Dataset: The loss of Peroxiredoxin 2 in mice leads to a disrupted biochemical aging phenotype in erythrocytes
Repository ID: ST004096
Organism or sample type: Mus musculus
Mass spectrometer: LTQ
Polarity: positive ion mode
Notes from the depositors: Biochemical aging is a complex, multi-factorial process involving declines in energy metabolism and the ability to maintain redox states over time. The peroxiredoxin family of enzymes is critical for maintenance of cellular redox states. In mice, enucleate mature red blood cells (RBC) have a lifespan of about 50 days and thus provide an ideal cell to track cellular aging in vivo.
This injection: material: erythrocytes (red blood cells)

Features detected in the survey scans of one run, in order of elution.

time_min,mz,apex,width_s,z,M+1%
3.18,305.1,1.0e4,4,-,-
3.19,138.2,3.2e4,4,-,-
3.19,248.1,1.7e4,3,-,-
3.19,259.1,1.2e4,14,-,-
3.19,632.9,1.2e4,3,-,-
3.20,311.3,9.6e3,3,-,-
3.20,188.1,4.0e4,5,-,-
3.21,189.0,3.0e4,6,-,-
3.21,320.1,1.3e4,2,-,-
3.22,172.2,5.4e4,6,-,-
3.22,286.1,1.2e4,11,-,-
3.23,238.1,1.1e4,20,-,-
3.23,520.3,4.5e4,2,-,-
3.23,226.1,2.9e4,4,-,-
3.23,161.0,2.8e4,36,-,-
3.23,243.0,1.8e4,4,-,-
3.23,460.3,1.5e4,2,1,29
3.23,120.1,9.8e3,21,-,-
3.24,442.1,2.9e4,2,1,33
3.26,361.2,6.5e4,2,1,21
3.26,295.9,2.6e4,4,-,-
3.26,383.2,1.0e4,3,-,-
3.27,411.4,3.2e4,16,1,34
3.27,297.1,1.5e4,4,-,-
3.27,349.1,1.1e4,3,-,-
3.29,409.9,1.5e4,5,-,-
3.30,315.2,1.1e4,4,-,-
3.33,284.1,1.1e4,4,-,-
3.33,393.0,1.1e4,5,-,-
3.33,564.3,3.4e4,2,1,31
3.35,504.2,1.1e4,2,1,31
3.35,409.4,1.0e4,4,-,-
3.36,253.1,1.2e4,10,-,-
3.38,157.1,3.2e4,48,-,-
3.38,222.1,1.4e4,18,-,-
3.38,453.8,1.0e4,14,-,-
3.39,233.2,2.1e4,16,-,-
3.39,296.2,9.9e3,4,-,-
3.39,322.3,1.0e4,5,-,-
3.40,278.3,3.1e4,10,-,-
3.40,249.1,1.0e4,12,-,-
3.41,211.0,3.7e4,4,-,-
3.41,209.0,3.2e4,29,-,-
3.41,303.2,1.0e4,5,-,-
3.41,326.4,9.5e3,12,-,-
3.41,247.1,1.1e4,23,-,-
3.42,192.0,3.5e4,3,-,-
3.43,146.1,2.8e4,4,-,-
3.43,608.3,2.8e4,2,1,50
3.43,314.0,1.2e4,10,-,-
3.43,274.0,9.9e3,8,-,-
3.44,378.0,3.6e4,2,1,40
3.44,383.2,1.8e4,2,1,35
3.44,312.3,1.1e4,4,-,-
3.44,376.9,1.1e4,3,-,-
3.44,361.1,9.7e3,3,-,-
3.44,148.2,2.9e4,54,-,-
3.46,408.0,1.3e4,3,-,-
3.46,176.0,3.6e4,12,-,-
3.46,194.1,3.2e4,19,-,-
3.46,411.6,3.2e4,5,-,-
3.46,190.1,2.6e4,21,-,-
3.46,140.2,2.6e4,2,-,-
3.46,144.1,2.0e4,6,-,-
3.46,126.1,1.8e4,2,-,-
3.46,117.2,1.6e4,20,-,-
3.46,250.1,1.2e4,5,-,-
3.47,128.2,2.8e4,5,-,-
3.48,159.1,3.3e4,24,-,-
3.49,158.2,2.5e4,10,-,-
3.49,412.4,1.2e4,11,-,-
3.50,175.0,4.1e4,35,-,-
3.50,177.0,2.9e4,36,-,-
3.50,464.1,1.8e4,3,-,-
3.50,453.4,1.3e4,2,-,-
3.51,394.5,5.2e4,6,-,-
3.51,335.2,3.1e4,2,-,-
3.51,652.4,2.3e4,3,-,-
3.51,470.0,1.2e4,3,1,31
3.51,441.1,1.0e4,2,-,-
3.52,298.2,1.1e4,5,-,-
3.52,810.9,9.7e3,6,-,-
3.52,141.2,2.0e4,8,-,-
3.52,370.0,1.0e4,3,-,-
3.53,453.9,1.0e4,2,-,-
3.54,311.9,3.4e4,2,-,-
3.54,297.9,3.0e4,2,-,-
3.54,418.3,2.6e4,5,-,-
3.54,290.0,1.2e4,4,-,-
3.54,293.0,1.2e4,2,-,-
3.54,353.2,1.0e4,4,-,-
3.54,314.0,1.0e4,3,-,-
3.54,447.9,5.5e4,3,-,-
3.54,241.0,5.2e4,3,-,-
3.54,598.8,2.9e4,2,-,-
3.54,289.0,2.4e4,3,-,-
3.54,399.3,1.9e4,4,-,-
3.54,610.3,1.9e4,3,-,-
3.54,431.3,1.8e4,4,1,43
3.54,420.2,1.6e4,2,-,-
3.54,389.1,1.5e4,3,-,-
3.54,565.1,1.5e4,3,-,-
3.54,452.7,1.2e4,3,-,-
3.54,762.6,1.2e4,2,-,-
3.54,309.1,1.2e4,9,-,-
3.54,613.5,1.1e4,2,-,-
3.54,567.1,1.0e4,4,-,-
3.55,314.8,7.0e4,3,-,-
3.55,219.0,6.6e4,2,-,-
3.55,415.1,5.9e4,2,-,-
3.55,424.2,5.3e4,2,-,-
3.55,375.3,3.9e4,3,-,-
3.55,611.0,3.8e4,3,1,47
3.55,603.6,3.6e4,2,1,60
3.55,427.2,3.5e4,2,-,-
3.55,429.2,3.0e4,2,-,-
3.55,428.1,2.9e4,3,-,-
3.55,363.7,2.9e4,2,-,-
3.55,316.0,2.8e4,3,-,-
3.55,416.1,2.7e4,2,-,-
3.55,760.7,2.5e4,2,-,-
3.55,449.7,2.5e4,3,-,-
3.55,307.0,2.5e4,3,-,-
3.55,282.1,2.3e4,3,-,-
3.55,599.9,2.1e4,2,-,-
3.55,317.0,2.1e4,4,-,-
3.55,107.2,2.1e4,7,-,-
3.55,242.0,2.0e4,4,-,-
3.55,566.6,1.8e4,3,-,-
3.55,355.1,1.7e4,4,-,-
3.55,480.7,1.2e4,3,-,-
3.55,337.1,1.1e4,5,-,-
3.55,400.3,1.1e4,2,-,-
3.55,590.8,1.1e4,2,-,-
3.55,277.1,1.1e4,3,-,-
3.56,423.2,6.4e4,2,-,-
3.56,596.9,5.8e4,2,-,-
3.56,448.9,4.8e4,2,-,-
3.56,381.9,4.4e4,2,-,-
3.56,607.1,2.6e4,2,1,28
3.56,419.2,2.1e4,4,-,-
3.56,593.1,2.1e4,4,-,-
3.56,372.3,2.0e4,3,-,-
3.56,142.2,1.9e4,2,-,-
3.56,450.5,1.9e4,3,-,-
3.56,358.5,1.9e4,1,-,-
3.56,759.7,1.7e4,4,-,-
3.56,462.6,1.6e4,3,-,-
3.56,601.0,1.4e4,4,-,-
3.56,494.9,1.3e4,3,-,-
3.56,387.3,1.1e4,3,-,-
3.57,425.2,4.7e4,3,-,-
3.57,426.2,3.3e4,3,-,-
3.57,563.1,2.4e4,2,-,-
3.57,578.2,1.7e4,3,-,-
3.57,609.2,1.6e4,2,-,-
3.57,812.1,1.4e4,2,-,-
3.57,456.0,1.4e4,2,-,-
3.57,412.1,1.3e4,4,-,-
3.57,474.2,1.3e4,4,-,-
3.57,532.0,1.3e4,2,-,-
3.57,421.9,1.1e4,4,-,-
3.57,464.0,2.6e4,3,1,32
3.57,413.2,2.5e4,4,-,-
3.57,422.2,2.5e4,2,-,-
3.57,591.9,2.1e4,3,-,-
3.57,563.9,1.9e4,3,-,-
3.57,443.1,1.7e4,3,-,-
3.57,443.8,1.5e4,3,-,-
3.57,285.1,1.3e4,5,-,-
3.58,134.2,6.3e4,5,-,-
3.58,313.0,2.8e4,4,-,-
3.58,296.0,2.7e4,17,-,-
3.58,265.1,1.7e4,11,-,-
3.58,317.5,1.3e4,4,-,-
3.58,288.1,1.1e4,8,-,-
3.58,467.8,1.0e4,3,-,-
3.58,212.1,5.0e4,3,-,-
3.58,297.9,3.1e4,3,-,-
3.58,311.1,1.8e4,2,-,-
3.58,291.1,1.7e4,2,-,-
3.58,308.1,1.1e4,3,-,-
3.59,357.2,3.7e4,2,1,24
3.59,137.2,3.0e4,8,-,-
3.59,290.1,1.2e4,2,-,-
3.59,696.5,1.2e4,2,-,-
3.59,309.0,1.2e4,9,-,-
3.59,393.3,1.1e4,4,-,-
3.59,403.5,9.7e3,2,-,-
3.60,411.7,3.0e4,5,-,-
3.60,238.1,1.1e4,4,-,-
3.61,119.1,2.3e4,40,-,-
3.61,300.1,2.1e4,3,-,-
3.61,107.1,1.5e4,30,-,-
3.61,322.2,1.1e4,3,-,-
3.62,343.3,3.3e4,4,-,-
3.63,343.1,2.7e4,3,-,-
3.63,344.2,1.9e4,2,-,-
3.63,408.1,1.1e4,4,-,-
3.63,410.8,2.9e4,3,-,-
3.63,302.1,1.2e4,6,-,-
3.64,190.0,6.4e4,4,-,-
3.64,147.1,3.6e4,94,-,-
3.65,174.2,4.9e4,83,-,-
3.65,378.0,3.7e4,2,-,-
3.65,377.1,1.8e4,2,-,-
3.65,412.5,1.2e4,2,-,-
3.65,379.2,5.8e4,2,1,19
3.65,463.9,3.0e4,2,1,24
3.67,145.1,2.8e4,63,-,-
3.67,336.2,1.4e4,8,-,-
3.67,336.5,1.0e4,3,-,-
3.68,162.1,2.4e4,13,-,-
3.70,411.4,4.7e4,7,1,42
3.70,329.8,3.5e4,5,-,-
3.70,346.0,9.6e3,4,-,-
3.70,329.2,2.6e4,8,-,-
3.70,293.2,1.2e4,3,-,-
3.71,319.1,2.1e4,2,-,-
3.71,259.2,1.1e4,11,-,-
3.72,401.3,3.3e4,2,1,29
3.72,176.1,3.0e4,38,-,-
3.72,403.5,1.2e4,2,-,-
3.73,329.6,3.4e4,2,-,-
3.73,411.0,3.2e4,3,-,-
3.73,345.1,1.3e4,4,-,-
3.74,243.1,1.1e4,11,-,-
3.75,333.0,1.2e4,3,-,-
3.76,143.2,3.1e4,11,-,-
3.76,330.2,1.4e4,5,-,-
3.77,240.1,4.5e4,2,-,-
3.77,121.1,2.3e4,12,-,-
3.77,274.1,1.3e4,2,-,-
3.77,310.1,1.2e4,5,-,-
3.77,336.9,1.1e4,19,-,-
3.77,394.4,4.5e4,4,-,-
3.77,409.0,2.0e4,10,-,-
3.77,257.1,1.5e4,5,-,-
3.78,321.1,5.2e4,2,1,32
3.78,423.3,2.8e4,2,-,-
3.78,326.4,1.7e4,4,-,-
3.78,316.9,1.6e4,3,-,-
3.78,266.0,1.5e4,3,-,-
3.78,270.2,1.2e4,14,-,-
3.78,408.2,1.2e4,5,-,-
3.78,432.5,1.1e4,4,-,-
3.78,328.7,1.1e4,4,-,-
3.79,298.0,3.5e4,3,-,-
3.79,300.0,3.3e4,2,-,-
3.79,315.3,2.7e4,3,-,-
3.79,313.8,2.5e4,4,-,-
3.79,407.2,2.0e4,2,-,-
3.79,429.9,1.9e4,2,-,-
3.79,284.0,1.8e4,6,-,-
3.79,294.0,1.7e4,2,-,-
3.79,320.1,1.4e4,9,-,-
3.79,430.9,1.4e4,1,1,35
3.79,363.3,1.3e4,2,-,-
3.79,312.7,5.5e4,2,-,-
3.79,410.2,3.1e4,4,-,-
3.79,413.2,2.5e4,4,-,-
3.79,289.9,2.0e4,2,-,-
3.79,291.1,1.6e4,5,-,-
3.79,414.2,1.4e4,5,-,-
3.80,101.2,6.3e4,2,-,-
3.80,163.1,4.4e4,25,-,-
3.80,411.2,4.0e4,9,-,-
3.80,462.2,1.1e4,2,-,-
3.81,295.8,2.7e4,17,-,-
3.81,346.2,1.8e4,3,-,-
3.81,345.2,1.6e4,2,-,-
3.82,376.1,7.0e4,2,-,-
3.82,361.2,5.5e4,2,-,-
3.82,383.2,3.6e4,2,1,42
3.82,360.2,3.3e4,3,-,-
3.82,329.9,2.9e4,12,-,-
3.82,410.6,2.8e4,4,-,-
3.82,362.2,2.4e4,2,-,-
3.82,254.1,2.4e4,3,-,-
3.82,359.2,2.2e4,2,-,-
3.82,382.2,2.0e4,1,-,-
3.82,375.1,1.5e4,4,-,-
3.82,381.2,1.4e4,3,-,-
3.82,319.0,2.5e4,2,-,-
3.82,256.1,2.2e4,3,-,-
3.82,314.9,1.1e4,4,-,-
3.83,259.8,1.5e4,2,-,-
3.83,436.8,1.3e4,2,-,-
3.83,304.9,1.0e4,3,-,-
3.84,445.3,2.2e4,2,1,36
3.84,393.0,1.5e4,3,-,-
3.84,332.2,9.4e3,4,-,-
3.84,392.0,2.2e4,6,-,-
3.85,148.3,3.8e4,73,-,-
3.85,390.2,9.8e3,3,-,-
3.87,317.4,1.0e4,5,-,-
3.88,233.2,2.8e4,12,-,-
3.89,467.2,1.8e4,3,-,-
3.90,314.2,1.5e4,2,-,-
3.90,439.9,9.7e3,1,-,-
3.90,310.0,1.4e4,9,-,-
3.92,355.2,1.2e4,3,-,-
3.92,336.6,1.1e4,3,-,-
3.92,351.0,1.1e4,2,-,-
3.92,352.1,1.0e4,2,-,-
3.92,306.2,1.0e4,8,-,-
3.92,383.2,9.9e3,4,-,-
3.92,337.5,9.7e3,2,-,-
3.92,189.0,3.6e4,2,-,-
3.92,211.0,3.1e4,17,-,-
3.92,242.1,2.6e4,3,-,-
3.92,306.0,1.3e4,2,-,-
3.92,333.1,1.2e4,4,-,-
3.92,408.1,1.1e4,4,-,-
3.93,489.4,1.5e4,3,-,-
3.93,264.1,1.2e4,12,-,-
3.94,305.1,1.3e4,6,-,-
3.95,411.8,3.1e4,10,-,-
3.95,403.1,1.0e4,2,-,-
3.95,318.1,7.4e4,3,-,-
3.95,320.9,7.2e4,2,1,32
3.95,303.1,5.8e4,2,-,-
3.95,325.2,5.0e4,2,-,-
3.95,288.1,3.4e4,2,-,-
3.95,304.1,3.0e4,2,-,-
3.95,326.2,2.8e4,2,-,-
3.95,624.8,1.7e4,4,-,-
3.95,402.3,1.6e4,3,-,-
3.95,404.0,1.4e4,2,-,-
3.95,603.9,1.3e4,2,-,-
3.95,627.0,1.1e4,2,1,40
3.95,388.2,1.0e4,3,1,41
3.96,410.0,2.3e4,7,-,-
3.96,401.1,1.7e4,3,-,-
3.96,386.3,1.2e4,2,-,-
3.97,229.1,6.1e4,2,-,-
3.97,221.9,5.4e4,3,-,-
3.97,273.2,3.9e4,2,-,-
3.97,411.4,3.6e4,5,-,-
3.97,259.1,2.8e4,2,-,-
3.97,333.1,2.7e4,2,-,-
3.97,810.9,2.5e4,3,1,41
3.97,243.2,2.2e4,2,-,-
3.97,289.1,2.0e4,3,-,-
3.97,317.2,1.9e4,4,-,-
3.97,262.0,1.6e4,7,-,-
3.97,154.1,1.4e4,15,-,-
3.97,433.4,1.3e4,6,-,-
3.97,344.1,1.3e4,5,-,-
3.97,406.2,1.2e4,3,-,-
3.97,266.1,1.1e4,7,-,-
3.97,431.4,1.1e4,3,-,-
3.97,523.9,1.0e4,5,1,38
3.97,415.2,1.0e4,2,-,-
3.97,425.4,9.9e3,5,-,-
3.97,190.1,6.2e4,5,-,-
3.97,227.1,4.2e4,4,-,-
3.97,178.1,3.0e4,82,-,-
3.97,329.4,2.8e4,2,-,-
3.97,261.1,1.9e4,5,-,-
3.98,471.0,4.5e4,2,1,22
3.98,511.4,1.9e4,2,1,23
3.99,245.1,3.5e4,4,-,-
3.99,336.2,1.6e4,3,-,-
3.99,366.1,9.5e3,3,-,-
3.99,250.1,1.4e4,13,-,-
3.99,412.5,1.2e4,3,-,-
4.00,164.1,5.8e4,85,-,-
4.00,520.1,1.0e4,4,-,-
4.01,333.0,2.0e4,2,-,-
4.01,401.5,1.0e4,6,-,-
4.03,339.1,9.4e3,5,-,-
4.03,475.9,1.6e4,7,-,-
4.04,329.8,3.6e4,4,-,-
4.06,359.1,6.9e4,2,1,18
4.06,361.1,2.4e4,2,1,34
4.06,318.3,1.5e4,4,-,-
4.06,293.1,1.4e4,15,-,-
4.06,407.9,1.3e4,5,-,-
4.07,399.7,9.4e3,3,-,-
4.08,268.1,2.8e4,3,-,-
4.08,412.4,1.8e4,3,-,-
4.08,385.5,1.2e4,1,-,-
4.08,307.1,1.3e4,5,-,-
4.08,275.1,1.0e4,8,-,-
4.08,352.1,9.8e3,3,-,-
4.08,453.2,9.5e3,3,-,-
4.09,127.2,6.8e4,10,-,-
4.09,476.3,1.4e4,3,-,-
4.09,577.5,1.2e4,2,-,-
4.10,242.1,2.6e4,3,-,-
4.10,312.1,1.3e4,5,-,-
4.10,125.2,1.2e4,28,-,-
4.10,141.1,2.1e4,7,-,-
4.12,155.1,3.6e4,72,-,-
4.12,332.2,1.6e4,2,-,-
4.12,306.1,1.2e4,5,-,-
4.13,356.2,3.8e4,2,1,28
4.13,946.3,1.3e4,4,-,-
4.13,407.4,1.1e4,8,-,-
